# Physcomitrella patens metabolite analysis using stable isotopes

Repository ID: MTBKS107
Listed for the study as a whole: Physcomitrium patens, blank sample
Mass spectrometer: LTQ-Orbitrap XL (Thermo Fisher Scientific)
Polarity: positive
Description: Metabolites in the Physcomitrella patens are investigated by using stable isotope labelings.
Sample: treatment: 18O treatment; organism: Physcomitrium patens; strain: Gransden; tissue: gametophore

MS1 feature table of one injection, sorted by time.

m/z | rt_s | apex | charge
548.688 | 318 | 1.8e5 | -
632.649 | 318 | 1.6e5 | -
654.864 | 318 | 1.6e5 | -
213.075 | 319 | 3.5e6 | 1
251.031 | 319 | 1.9e6 | -
334.992 | 319 | 1.4e6 | 1
418.954 | 319 | 1.1e6 | 1
297.036 | 319 | 7.9e5 | -
586.876 | 319 | 7.1e5 | -
502.915 | 319 | 6.6e5 | -
425.143 | 319 | 5.6e5 | -
670.838 | 319 | 5.5e5 | -
588.874 | 319 | 2.6e5 | -
253.029 | 319 | 2.3e5 | -
509.104 | 319 | 2.0e5 | -
338.186 | 319 | 2.0e5 | -
196.048 | 319 | 2.0e5 | -
504.913 | 319 | 2.0e5 | -
386.954 | 319 | 1.7e5 | -
402.979 | 319 | 1.5e5 | -
319.018 | 319 | 1.4e5 | -
175.119 | 321 | 1.7e7 | 1
387.187 | 321 | 8.7e5 | -
349.231 | 321 | 8.6e5 | -
561.298 | 321 | 2.7e5 | -
348.998 | 321 | 2.2e5 | -
176.116 | 321 | 2.1e5 | -
523.342 | 321 | 2.1e5 | -
372.235 | 323 | 1.7e6 | -
236.080 | 323 | 7.9e5 | -
311.042 | 323 | 5.5e5 | 1
342.106 | 323 | 3.0e5 | -
478.262 | 323 | 2.5e5 | -
447.198 | 323 | 1.7e5 | -
304.150 | 325 | 2.5e6 | 1
198.124 | 325 | 1.8e6 | 1
174.887 | 325 | 4.1e5 | -
143.573 | 325 | 3.0e5 | 1
152.579 | 325 | 2.6e5 | 2
217.100 | 325 | 1.6e5 | -
133.060 | 328 | 7.0e6 | -
266.110 | 328 | 2.2e5 | -
499.003 | 328 | 1.8e5 | -
265.117 | 328 | 1.7e5 | 1
265.112 | 330 | 1.7e7 | 1
133.561 | 330 | 9.2e5 | -
134.057 | 330 | 3.3e5 | -
144.048 | 330 | 2.2e5 | -
133.060 | 332 | 6.7e6 | -
203.103 | 332 | 1.1e6 | 1
142.026 | 332 | 8.3e5 | -
261.037 | 332 | 5.1e5 | 1
243.026 | 332 | 2.8e5 | 1
298.993 | 332 | 2.7e5 | 1
335.074 | 332 | 1.8e5 | 1
278.063 | 332 | 1.6e5 | -
232.980 | 332 | 1.5e5 | -
106.050 | 334 | 4.2e6 | 1
402.056 | 334 | 2.2e5 | -
133.061 | 335 | 6.3e6 | 1
106.050 | 335 | 6.2e6 | 1
366.080 | 335 | 1.2e6 | 1
266.160 | 335 | 1.2e6 | 1
238.103 | 335 | 2.1e5 | -
274.080 | 335 | 2.0e5 | -
133.061 | 337 | 6.5e6 | 1
393.091 | 337 | 7.0e5 | 1
134.044 | 337 | 4.2e5 | -
285.119 | 337 | 1.7e5 | -
140.011 | 339 | 4.4e5 | -
279.048 | 339 | 3.0e5 | -
189.135 | 339 | 1.6e5 | -
204.027 | 339 | 1.5e5 | -
116.034 | 341 | 4.2e5 | -
394.075 | 341 | 3.3e5 | 1
391.182 | 341 | 1.5e5 | 1
147.076 | 343 | 2.2e7 | 1
104.107 | 343 | 2.3e6 | 1
196.961 | 343 | 7.1e5 | -
184.073 | 343 | 6.1e5 | 1
232.022 | 343 | 2.4e5 | -
407.106 | 343 | 2.3e5 | 1
147.076 | 344 | 2.4e7 | 1
134.045 | 344 | 6.6e6 | 1
130.050 | 344 | 3.3e6 | 1
489.099 | 344 | 4.5e5 | 1
120.066 | 344 | 4.1e5 | -
116.034 | 344 | 3.9e5 | -
280.114 | 344 | 2.6e5 | -
587.076 | 344 | 2.5e5 | -
685.053 | 344 | 2.1e5 | -
672.022 | 344 | 1.5e5 | -
104.107 | 346 | 2.0e6 | 1
293.146 | 346 | 8.7e5 | 1
275.124 | 346 | 1.7e5 | 1
271.069 | 348 | 1.5e5 | -
502.156 | 349 | 1.5e5 | -
120.066 | 351 | 1.9e6 | 1
247.058 | 351 | 5.1e5 | 1
102.055 | 351 | 2.3e5 | -
